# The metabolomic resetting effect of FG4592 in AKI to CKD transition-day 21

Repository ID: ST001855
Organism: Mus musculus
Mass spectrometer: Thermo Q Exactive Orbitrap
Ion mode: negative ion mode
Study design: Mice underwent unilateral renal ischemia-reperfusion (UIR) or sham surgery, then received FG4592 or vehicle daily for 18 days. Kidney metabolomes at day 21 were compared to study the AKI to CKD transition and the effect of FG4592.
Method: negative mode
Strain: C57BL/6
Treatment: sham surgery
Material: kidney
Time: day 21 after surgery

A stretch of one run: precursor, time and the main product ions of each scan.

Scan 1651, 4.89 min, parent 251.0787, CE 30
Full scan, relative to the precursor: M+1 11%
{"m_z": [135.0300, 251.0787], "abundance": [100, 90]}

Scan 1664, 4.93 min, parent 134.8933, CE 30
{"m_z": [65.0126, 92.0239, 99.9242, 107.0349, 134.8935], "abundance": [2, 70, 2, 4, 100]}

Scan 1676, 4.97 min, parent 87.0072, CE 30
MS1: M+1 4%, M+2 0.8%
{"m_z": [59.0122, 59.7947, 87.0072], "abundance": [8, 2, 100]}

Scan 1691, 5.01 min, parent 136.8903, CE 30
{"m_z": [92.0490, 93.0331, 93.0443, 94.0281, 136.8906], "abundance": [8, 100, 43, 7, 87]}

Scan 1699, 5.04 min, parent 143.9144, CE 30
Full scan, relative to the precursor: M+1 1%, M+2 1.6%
{"m_z": [99.9243, 100.9244, 143.9144], "abundance": [100, 8, 19]}

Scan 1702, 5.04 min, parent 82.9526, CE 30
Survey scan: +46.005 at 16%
{"m_z": [66.9576, 82.9526], "abundance": [3, 100]}

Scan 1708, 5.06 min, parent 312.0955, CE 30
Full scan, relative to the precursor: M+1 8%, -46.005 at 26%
{"m_z": [73.2231, 92.6727, 101.0700, 111.5059, 134.0459, 167.2719], "abundance": [5, 5, 3, 3, 100, 3]}

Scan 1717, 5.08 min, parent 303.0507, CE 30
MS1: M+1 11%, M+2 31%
{"m_z": [125.0344, 135.0300, 267.0741, 268.0760], "abundance": [6, 33, 100, 7]}

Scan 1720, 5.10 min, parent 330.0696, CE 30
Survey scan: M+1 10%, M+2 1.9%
{"m_z": [61.9868], "abundance": [100]}

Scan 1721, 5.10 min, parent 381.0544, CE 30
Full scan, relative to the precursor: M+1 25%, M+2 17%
{"m_z": [130.9823, 135.0299, 175.0101, 199.0100, 203.0055, 204.0063, 235.0518, 267.0740, 268.0768, 335.0495, 336.0520], "abundance": [3, 53, 4, 4, 79, 7, 3, 100, 7, 90, 15]}

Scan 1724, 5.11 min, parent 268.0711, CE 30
{"m_z": [135.0300, 136.0341], "abundance": [100, 9]}

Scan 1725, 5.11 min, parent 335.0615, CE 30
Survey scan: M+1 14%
{"m_z": [135.0299, 267.0742, 268.0776], "abundance": [39, 100, 9]}

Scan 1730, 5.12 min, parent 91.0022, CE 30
{"m_z": [53.9101], "abundance": [100]}

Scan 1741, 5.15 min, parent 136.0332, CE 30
{"m_z": [92.0239, 92.0490, 93.0330, 93.0442, 99.9243, 108.0442, 136.0324], "abundance": [100, 8, 74, 32, 7, 9, 24]}

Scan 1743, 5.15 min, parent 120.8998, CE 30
{"m_z": [66.0334, 94.0283, 117.1299, 120.9000], "abundance": [6, 100, 5, 26]}

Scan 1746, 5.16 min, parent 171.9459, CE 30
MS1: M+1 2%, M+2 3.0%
{"m_z": [71.0118, 85.0276, 99.9246, 110.0957, 111.0799, 115.9195, 116.9192, 127.0751, 130.0860, 131.0814, 137.0145, 144.0443, 154.9464, 171.9462], "abundance": [3, 3, 29, 3, 11, 89, 4, 6, 19, 5, 3, 5, 100, 77]}

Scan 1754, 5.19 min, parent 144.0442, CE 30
{"m_z": [83.0485, 99.9244, 100.0752, 100.9246, 101.0591, 144.0444], "abundance": [4, 100, 5, 11, 5, 43]}

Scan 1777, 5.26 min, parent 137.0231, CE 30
{"m_z": [92.0490, 93.0331, 93.0443, 94.0283, 94.0358, 108.0437, 137.0231], "abundance": [5, 100, 43, 8, 4, 5, 48]}

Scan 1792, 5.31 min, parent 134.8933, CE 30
{"m_z": [92.0239, 107.0350, 134.8934], "abundance": [90, 4, 100]}

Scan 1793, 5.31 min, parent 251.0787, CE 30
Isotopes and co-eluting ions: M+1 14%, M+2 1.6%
{"m_z": [135.0300, 161.0460, 251.0789], "abundance": [100, 9, 85]}

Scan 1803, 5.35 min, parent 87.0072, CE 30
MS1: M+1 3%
{"m_z": [59.0120, 59.9837, 82.0326, 87.0072], "abundance": [12, 3, 2, 100]}

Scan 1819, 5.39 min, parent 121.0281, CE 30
{"m_z": [61.9865, 66.0332, 94.0283, 121.0282], "abundance": [1, 2, 37, 100]}

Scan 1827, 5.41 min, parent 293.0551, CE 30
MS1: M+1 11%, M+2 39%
{"m_z": [124.0391, 125.0340, 127.9654, 164.0707, 167.0453, 173.9713, 194.9699, 257.0785], "abundance": [10, 29, 8, 53, 16, 46, 8, 100]}

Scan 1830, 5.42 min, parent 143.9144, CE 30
{"m_z": [99.9243, 100.0752, 100.9244, 143.9144], "abundance": [100, 5, 8, 16]}

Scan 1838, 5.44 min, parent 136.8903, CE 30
{"m_z": [92.0489, 93.0331, 93.0443, 94.0282, 99.9243, 108.0439, 136.8905], "abundance": [6, 100, 44, 7, 4, 6, 80]}

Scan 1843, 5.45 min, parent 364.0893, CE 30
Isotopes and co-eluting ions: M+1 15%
{"m_z": [61.9868], "abundance": [100]}

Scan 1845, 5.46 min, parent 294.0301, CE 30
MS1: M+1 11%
{"m_z": [98.1144, 127.9651, 147.0436, 164.0707, 173.1167, 173.9710, 222.2709, 294.0307], "abundance": [4, 15, 15, 75, 4, 100, 4, 39]}

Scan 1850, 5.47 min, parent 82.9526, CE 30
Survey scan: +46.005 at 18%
{"m_z": [66.9576, 82.9526], "abundance": [3, 100]}

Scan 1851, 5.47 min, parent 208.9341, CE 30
{"m_z": [76.0898, 76.0963, 121.0279, 133.8523], "abundance": [13, 12, 100, 15]}

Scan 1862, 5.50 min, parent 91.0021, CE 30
{"m_z": [75.1027], "abundance": [100]}

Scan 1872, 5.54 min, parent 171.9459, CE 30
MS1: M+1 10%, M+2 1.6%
{"m_z": [74.0230, 99.9243, 111.0801, 115.9194, 116.9194, 127.0751, 130.0861, 154.9468, 171.9461], "abundance": [5, 41, 5, 99, 4, 3, 15, 22, 100]}

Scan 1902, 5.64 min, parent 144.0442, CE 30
{"m_z": [99.9243, 100.9243, 101.0593, 144.0444], "abundance": [100, 11, 3, 24]}

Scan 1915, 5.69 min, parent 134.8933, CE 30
{"m_z": [92.0239, 99.9244, 107.0353, 134.8934], "abundance": [90, 4, 4, 100]}

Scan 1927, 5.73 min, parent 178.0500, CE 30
{"m_z": [59.0120, 71.0120, 87.0073, 89.0226, 134.0599, 150.9528, 161.0445, 178.0500], "abundance": [9, 7, 16, 8, 100, 3, 21, 76]}

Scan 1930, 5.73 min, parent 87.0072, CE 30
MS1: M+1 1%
{"m_z": [59.0121, 67.0053, 87.0072], "abundance": [6, 2, 100]}

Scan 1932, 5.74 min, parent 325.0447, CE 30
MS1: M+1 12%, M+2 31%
{"m_z": [61.9867, 82.9527, 101.0226, 164.0707], "abundance": [4, 100, 9, 62]}

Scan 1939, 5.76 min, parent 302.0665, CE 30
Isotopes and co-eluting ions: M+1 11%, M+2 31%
{"m_z": [59.6009, 60.4818, 61.1936, 86.3494, 125.0343, 129.1560, 282.2876], "abundance": [36, 55, 35, 43, 100, 46, 42]}

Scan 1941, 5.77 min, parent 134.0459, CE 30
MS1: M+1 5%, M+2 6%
{"m_z": [92.0239, 107.0349, 134.0459], "abundance": [33, 7, 100]}

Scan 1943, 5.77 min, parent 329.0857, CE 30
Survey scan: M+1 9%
{"m_z": [61.9868], "abundance": [100]}

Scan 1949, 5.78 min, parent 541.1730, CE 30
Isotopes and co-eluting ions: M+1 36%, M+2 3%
{"m_z": [134.0460, 271.0637, 406.1190], "abundance": [100, 23, 6]}

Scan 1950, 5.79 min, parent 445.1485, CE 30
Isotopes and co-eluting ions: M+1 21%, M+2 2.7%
{"m_z": [134.0599, 178.0501, 179.0535], "abundance": [15, 100, 5]}

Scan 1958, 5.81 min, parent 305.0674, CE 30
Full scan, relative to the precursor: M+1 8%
{"m_z": [61.9865, 75.0861, 85.0482, 134.0457, 146.9597, 174.9553, 263.1275, 290.8695], "abundance": [100, 15, 15, 34, 20, 31, 21, 18]}

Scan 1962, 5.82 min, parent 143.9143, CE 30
{"m_z": [74.0229, 99.9243, 100.0752, 100.9245, 101.0590, 102.0546, 115.9191, 143.9144], "abundance": [3, 100, 4, 8, 3, 3, 3, 17]}

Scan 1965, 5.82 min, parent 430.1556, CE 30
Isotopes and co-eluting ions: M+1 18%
{"m_z": [57.9741, 98.0051, 125.0165, 131.0603, 157.0764, 200.0822, 201.0665, 222.1047, 249.1150, 255.0707, 266.0746, 297.0809], "abundance": [100, 4, 21, 5, 4, 4, 24, 4, 6, 5, 3, 4]}

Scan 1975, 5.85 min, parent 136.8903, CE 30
{"m_z": [92.0490, 93.0331, 93.0442, 94.0280, 108.0440, 136.8905], "abundance": [8, 100, 40, 7, 7, 80]}

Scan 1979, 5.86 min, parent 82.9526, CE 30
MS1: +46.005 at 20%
{"m_z": [66.9576, 82.9526], "abundance": [3, 100]}

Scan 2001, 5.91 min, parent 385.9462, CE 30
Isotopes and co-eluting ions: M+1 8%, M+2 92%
{"m_z": [59.0124, 61.9868, 84.9531, 85.0278, 95.0121, 99.0073, 110.9397, 111.9934, 113.0230, 175.0238, 286.9745, 300.9665, 307.9022, 322.9498], "abundance": [4, 82, 3, 5, 4, 8, 18, 4, 100, 27, 25, 4, 4, 16]}

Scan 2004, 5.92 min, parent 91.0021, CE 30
{"m_z": [60.0154], "abundance": [100]}

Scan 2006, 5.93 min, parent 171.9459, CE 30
{"m_z": [74.0229, 93.0328, 99.9242, 111.0799, 115.9193, 116.9193, 127.0747, 128.1073, 130.0860, 131.0812, 154.9460, 171.9460], "abundance": [11, 3, 38, 10, 91, 5, 10, 4, 92, 5, 29, 100]}

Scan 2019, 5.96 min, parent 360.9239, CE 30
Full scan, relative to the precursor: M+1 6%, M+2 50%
{"m_z": [51.9490, 58.2042, 76.2506, 79.7531, 113.0231, 135.3918, 175.0240], "abundance": [9, 11, 11, 10, 100, 11, 23]}

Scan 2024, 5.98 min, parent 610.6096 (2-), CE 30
{"m_z": [93.2110, 96.4996, 96.9681, 128.8316, 130.1341, 133.9616, 134.0458, 149.1693, 158.9242, 174.9793, 192.9893, 235.5171, 272.9585, 328.0461, 339.0787, 346.0568, 357.0924, 408.0123, 409.0146, 419.0457, 426.0229, 617.5313, 640.4619, 649.5840, 713.8195], "abundance": [4, 5, 49, 4, 5, 5, 65, 6, 39, 8, 7, 5, 37, 50, 46, 100, 9, 85, 8, 10, 31, 5, 5, 5, 6]}
